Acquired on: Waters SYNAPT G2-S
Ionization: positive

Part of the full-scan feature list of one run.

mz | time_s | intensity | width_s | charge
338.139 | 615 | 4.1e2 | 7 | -
277.114 | 615 | 4.1e2 | 17 | -
761.206 | 615 | 8.0e2 | 24 | -
433.156 | 615 | 5.7e2 | 12 | -
652.317 | 615 | 4.2e2 | 3 | -
208.093 | 615 | 7.6e2 | 17 | -
236.087 | 615 | 4.3e2 | 3 | -
338.158 | 615 | 4.2e2 | 10 | -
359.117 | 616 | 8.4e2 | 4 | -
982.259 | 616 | 8.0e2 | 25 | -
835.223 | 616 | 6.7e2 | 17 | 1
324.150 | 616 | 6.3e2 | 5 | -
295.124 | 616 | 5.3e2 | 5 | -
516.234 | 616 | 4.7e2 | 2 | -
767.390 | 616 | 4.6e2 | 3 | 1
647.301 | 616 | 4.5e2 | 4 | -
364.141 | 616 | 4.2e2 | 4 | -
760.216 | 616 | 7.0e2 | 1 | -
326.369 | 616 | 4.3e2 | 2 | -
324.145 | 617 | 8.5e2 | 7 | -
556.238 | 617 | 5.1e2 | 3 | -
486.181 | 617 | 4.9e2 | 1 | -
280.113 | 617 | 7.1e2 | 4 | -
517.159 | 617 | 4.3e2 | 3 | -
374.138 | 617 | 4.2e2 | 3 | -
329.100 | 617 | 7.3e2 | 7 | -
275.101 | 617 | 4.1e2 | 9 | -
462.182 | 618 | 8.5e2 | 3 | -
686.181 | 618 | 5.6e2 | 3 | -
485.205 | 618 | 5.6e2 | 2 | -
895.214 | 618 | 6.6e2 | 3 | -
734.311 | 618 | 4.9e2 | 3 | -
401.258 | 618 | 4.4e2 | 5 | -
625.319 | 618 | 7.2e2 | 12 | -
513.343 | 618 | 6.9e2 | 5 | -
493.223 | 618 | 5.4e2 | 3 | -
980.270 | 619 | 5.9e2 | 5 | -
433.155 | 619 | 5.8e2 | 6 | -
554.284 | 619 | 5.4e2 | 6 | -
696.361 | 619 | 5.0e2 | 3 | -
505.224 | 619 | 4.3e2 | 6 | -
391.166 | 619 | 4.2e2 | 3 | -
409.178 | 619 | 5.8e2 | 3 | -
489.202 | 619 | 4.4e2 | 11 | -
480.209 | 619 | 4.3e2 | 4 | -
418.162 | 619 | 4.2e2 | 4 | -
701.304 | 620 | 5.4e2 | 11 | -
275.090 | 620 | 5.1e2 | 5 | -
581.285 | 620 | 4.2e2 | 9 | -
156.959 | 622 | 5.5e2 | 3 | -
258.106 | 622 | 5.4e2 | 5 | -
488.191 | 622 | 5.3e2 | 3 | -
752.217 | 622 | 4.1e2 | 5 | -
981.264 | 622 | 8.3e2 | 3 | -
599.293 | 622 | 6.5e2 | 8 | -
1054.283 | 622 | 4.7e2 | 5 | -
459.462 | 622 | 6.4e2 | 1 | -
462.182 | 622 | 4.8e2 | 1 | -
374.139 | 622 | 4.7e2 | 6 | -
452.195 | 622 | 4.2e2 | 5 | -
230.244 | 623 | 4.6e2 | 14 | -
320.113 | 623 | 4.3e2 | 6 | -
439.210 | 623 | 4.1e2 | 10 | -
486.183 | 623 | 6.4e2 | 7 | -
686.184 | 623 | 5.2e2 | 6 | -
453.181 | 623 | 4.2e2 | 6 | -
514.342 | 623 | 5.1e2 | 4 | -
625.321 | 623 | 5.0e2 | 7 | -
182.956 | 623 | 4.4e2 | 8 | -
687.191 | 623 | 4.3e2 | 14 | -
304.080 | 624 | 4.9e2 | 8 | -
630.269 | 624 | 6.4e2 | 10 | -
416.155 | 624 | 5.5e2 | 7 | -
652.319 | 624 | 5.2e2 | 8 | -
378.158 | 624 | 4.7e2 | 3 | -
556.245 | 624 | 4.5e2 | 7 | -
670.326 | 624 | 4.2e2 | 6 | -
252.119 | 624 | 5.5e2 | 6 | -
295.124 | 624 | 5.4e2 | 7 | -
433.173 | 624 | 4.1e2 | 6 | -
444.168 | 625 | 5.0e2 | 5 | -
669.346 | 625 | 5.4e2 | 1 | -
153.111 | 625 | 4.2e2 | 1 | -
577.243 | 625 | 6.5e2 | 9 | -
493.222 | 626 | 6.5e2 | 3 | -
462.189 | 626 | 5.7e2 | 1 | -
542.212 | 626 | 4.3e2 | 3 | -
648.281 | 626 | 4.3e2 | 12 | -
564.260 | 626 | 4.3e2 | 7 | -
906.255 | 626 | 6.1e2 | 3 | -
349.323 | 626 | 4.2e2 | 6 | -
603.268 | 628 | 8.2e2 | 9 | -
227.109 | 628 | 8.1e2 | 3 | -
487.503 | 628 | 5.4e2 | 3 | -
697.353 | 628 | 5.0e2 | 3 | -
341.175 | 628 | 4.6e2 | 4 | -
685.202 | 628 | 4.7e2 | 3 | -
643.255 | 628 | 4.2e2 | 4 | -
324.143 | 628 | 8.5e2 | 4 | -
242.280 | 628 | 7.9e2 | 11 | -
670.335 | 628 | 6.5e2 | 4 | 1
275.101 | 628 | 5.0e2 | 8 | -
452.197 | 629 | 5.0e2 | 8 | -
572.225 | 629 | 6.7e2 | 16 | -
241.268 | 629 | 6.0e2 | 19 | -
400.137 | 629 | 8.0e2 | 1 | -
761.211 | 629 | 6.6e2 | 7 | -
435.172 | 630 | 7.1e2 | 3 | -
374.336 | 630 | 5.0e2 | 2 | -
480.211 | 630 | 4.2e2 | 8 | -
983.264 | 630 | 5.3e2 | 1 | -
1055.278 | 630 | 4.1e2 | 19 | -
909.252 | 630 | 5.3e2 | 1 | -
471.174 | 630 | 4.7e2 | 15 | -
174.074 | 630 | 4.1e2 | 4 | -
981.269 | 630 | 5.7e2 | 2 | -
762.205 | 630 | 4.2e2 | 12 | -
835.234 | 631 | 5.1e2 | 2 | -
397.137 | 631 | 4.6e2 | 7 | -
430.153 | 631 | 7.6e2 | 8 | -
375.088 | 631 | 5.7e2 | 2 | -
734.312 | 631 | 5.0e2 | 4 | -
233.109 | 632 | 4.9e2 | 5 | -
84.043 | 632 | 5.1e2 | 3 | -
983.256 | 632 | 4.1e2 | 2 | -
409.175 | 632 | 6.5e2 | 15 | -
674.302 | 632 | 5.9e2 | 2 | -
130.048 | 632 | 4.8e2 | 6 | -
252.120 | 632 | 4.2e2 | 8 | -
462.202 | 632 | 4.1e2 | 12 | -
324.148 | 633 | 7.2e2 | 12 | -
254.117 | 633 | 4.5e2 | 9 | -
319.127 | 633 | 8.0e2 | 9 | -
184.990 | 633 | 4.9e2 | 11 | -
697.358 | 633 | 5.7e2 | 9 | -
493.226 | 633 | 5.6e2 | 3 | -
564.261 | 633 | 4.5e2 | 5 | -
276.086 | 633 | 4.7e2 | 1 | -
505.225 | 634 | 4.8e2 | 12 | -
982.255 | 634 | 6.4e2 | 16 | -
515.210 | 634 | 5.8e2 | 5 | -
462.186 | 634 | 5.7e2 | 8 | -
506.202 | 634 | 6.4e2 | 4 | -
696.362 | 634 | 6.4e2 | 4 | -
163.073 | 634 | 4.1e2 | 6 | -
556.233 | 636 | 5.4e2 | 6 | -
361.135 | 636 | 5.4e2 | 7 | -
231.058 | 637 | 5.5e2 | 6 | -
493.222 | 637 | 4.7e2 | 8 | -
433.158 | 637 | 5.2e2 | 3 | -
631.273 | 637 | 4.3e2 | 5 | -
701.302 | 637 | 6.5e2 | 3 | -
364.136 | 637 | 4.9e2 | 6 | -
603.263 | 638 | 6.1e2 | 5 | -
483.247 | 638 | 4.5e2 | 7 | -
162.074 | 638 | 5.5e2 | 4 | -
338.139 | 638 | 5.5e2 | 2 | -
909.233 | 638 | 5.0e2 | 4 | -
328.114 | 638 | 4.2e2 | 3 | -
422.187 | 638 | 6.0e2 | 5 | -
533.234 | 638 | 5.4e2 | 2 | -
329.106 | 638 | 5.2e2 | 2 | -
417.164 | 638 | 6.5e2 | 2 | -
206.992 | 638 | 5.6e2 | 3 | -
275.092 | 638 | 5.4e2 | 4 | -
489.195 | 638 | 4.8e2 | 3 | -
439.213 | 639 | 5.2e2 | 2 | -
320.111 | 639 | 4.9e2 | 7 | -
630.271 | 639 | 6.7e2 | 11 | -
409.170 | 639 | 5.0e2 | 5 | -
505.231 | 639 | 4.5e2 | 5 | -
550.243 | 639 | 8.2e2 | 1 | -
416.149 | 639 | 7.1e2 | 6 | -
599.291 | 639 | 5.7e2 | 1 | -
433.163 | 639 | 4.6e2 | 2 | -
297.138 | 639 | 4.4e2 | 5 | -
397.137 | 639 | 5.3e2 | 2 | -
102.054 | 639 | 4.9e2 | 7 | -
304.080 | 639 | 4.7e2 | 7 | -
152.068 | 640 | 7.4e2 | 1 | -
674.309 | 640 | 4.1e2 | 4 | -
242.279 | 640 | 5.1e2 | 6 | -
471.171 | 640 | 4.4e2 | 10 | -
258.276 | 640 | 4.4e2 | 3 | -
374.334 | 640 | 4.9e2 | 4 | -
452.205 | 640 | 4.7e2 | 2 | -
531.257 | 640 | 4.2e2 | 3 | -
501.190 | 640 | 7.2e2 | 4 | -
610.178 | 640 | 6.1e2 | 2 | -
982.266 | 640 | 5.3e2 | 4 | -
186.055 | 641 | 8.2e2 | 20 | -
485.199 | 641 | 6.1e2 | 7 | -
572.219 | 641 | 4.3e2 | 2 | -
480.211 | 641 | 4.5e2 | 9 | -
341.176 | 641 | 4.2e2 | 3 | -
577.247 | 641 | 6.8e2 | 6 | -
1056.277 | 641 | 5.7e2 | 10 | -
364.140 | 641 | 4.9e2 | 4 | -
718.336 | 641 | 4.5e2 | 8 | 1
696.346 | 642 | 4.4e2 | 2 | -
